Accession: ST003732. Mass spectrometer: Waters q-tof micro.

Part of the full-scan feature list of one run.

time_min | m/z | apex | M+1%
3.43 | 792.547 | 2.2e3 | -
3.43 | 918.543 | 2.1e3 | -
3.43 | 800.507 | 1.5e3 | -
3.44 | 700.522 | 2.7e3 | 41
3.44 | 824.579 | 1.8e3 | 42
3.44 | 274.093 | 1.7e3 | -
3.44 | 799.562 | 1.4e3 | -
3.44 | 895.513 | 1.3e3 | -
3.44 | 750.506 | 8.3e3 | 44
3.44 | 717.529 | 4.3e3 | -
3.44 | 862.615 | 2.6e3 | 72
3.44 | 800.569 | 1.5e3 | -
3.44 | 520.509 | 1.4e3 | -
3.44 | 1153.719 | 7.3e3 | 72
3.44 | 766.479 | 3.3e3 | 51
3.44 | 909.550 | 3.1e3 | -
3.44 | 688.525 | 3.0e3 | 44
3.44 | 926.574 | 2.3e3 | 41
3.44 | 773.541 | 1.4e3 | -
3.45 | 842.510 | 1.0e4 | 55
3.45 | 708.554 | 3.4e3 | 41
3.45 | 700.567 | 2.4e3 | -
3.45 | 714.587 | 1.8e3 | -
3.45 | 895.528 | 1.6e3 | 36
3.45 | 649.516 | 4.4e3 | -
3.45 | 1175.707 | 1.7e3 | 45
3.45 | 852.543 | 1.7e3 | 35
3.45 | 803.533 | 1.5e3 | -
3.45 | 722.566 | 3.9e3 | 40
3.45 | 650.522 | 3.3e3 | 25
3.46 | 383.332 | 3.5e3 | -
3.46 | 700.554 | 2.3e3 | -
3.46 | 708.535 | 1.4e3 | -
3.46 | 910.561 | 1.4e3 | -
3.46 | 763.604 | 1.6e3 | -
3.48 | 766.537 | 3.2e3 | -
3.48 | 599.502 | 1.5e3 | -
3.48 | 744.546 | 1.4e3 | -
3.49 | 732.551 | 1.4e3 | -
3.49 | 721.588 | 1.4e3 | -
3.50 | 734.560 | 1.8e3 | 32
3.50 | 766.557 | 1.5e3 | -
3.51 | 772.545 | 2.9e3 | 48
3.51 | 788.521 | 1.4e3 | 35
3.51 | 750.499 | 2.2e3 | -
3.51 | 793.559 | 3.1e3 | 36
3.51 | 784.577 | 1.6e3 | -
3.51 | 738.538 | 1.5e3 | -
3.52 | 803.544 | 2.3e3 | -
3.52 | 690.511 | 1.7e3 | -
3.53 | 765.518 | 4.6e3 | -
3.53 | 793.568 | 2.6e3 | -
3.53 | 778.526 | 1.6e3 | -
3.53 | 760.550 | 1.5e3 | 31
3.53 | 752.551 | 1.5e3 | -
3.53 | 690.503 | 1.6e3 | -
3.54 | 716.464 | 1.1e4 | 44
3.54 | 769.481 | 2.2e3 | 31
3.54 | 766.528 | 2.8e3 | 37
3.54 | 834.508 | 2.3e3 | -
3.54 | 738.512 | 1.8e3 | -
3.54 | 736.556 | 1.6e3 | 46
3.54 | 736.490 | 1.4e3 | -
3.55 | 768.477 | 4.7e3 | -
3.55 | 833.579 | 4.3e3 | -
3.55 | 777.584 | 1.6e3 | -
3.55 | 869.524 | 3.4e3 | 59
3.56 | 716.520 | 7.2e3 | -
3.56 | 764.543 | 3.0e3 | -
3.56 | 920.539 | 2.0e3 | 79
3.56 | 868.526 | 5.9e3 | 55
3.56 | 734.567 | 2.5e3 | 39
3.56 | 857.580 | 2.0e3 | -
3.56 | 844.510 | 1.6e3 | 63
3.56 | 764.558 | 2.3e3 | -
3.56 | 744.541 | 1.5e3 | -
3.57 | 776.591 | 2.8e3 | -
3.57 | 792.498 | 2.6e3 | 44
3.57 | 839.546 | 2.3e3 | -
3.57 | 742.537 | 1.1e4 | -
3.57 | 776.521 | 8.4e3 | 56
3.57 | 743.480 | 4.8e3 | -
3.58 | 794.496 | 4.5e3 | 47
3.58 | 791.533 | 2.9e3 | -
3.58 | 792.488 | 2.3e3 | -
3.58 | 793.548 | 2.0e3 | -
3.58 | 785.496 | 1.4e3 | -
3.58 | 838.533 | 3.7e3 | -
3.58 | 757.552 | 3.5e3 | -
3.58 | 550.493 | 5.8e3 | 30
3.58 | 881.515 | 4.4e3 | 51
3.58 | 744.482 | 2.3e3 | -
3.58 | 769.564 | 2.0e3 | -
3.59 | 650.513 | 8.0e3 | -
3.59 | 809.519 | 3.8e3 | 55
3.59 | 764.517 | 3.8e3 | -
3.59 | 778.531 | 1.5e3 | -
3.60 | 739.517 | 9.8e3 | 52
3.60 | 714.540 | 1.5e3 | -
3.60 | 818.553 | 1.4e3 | -
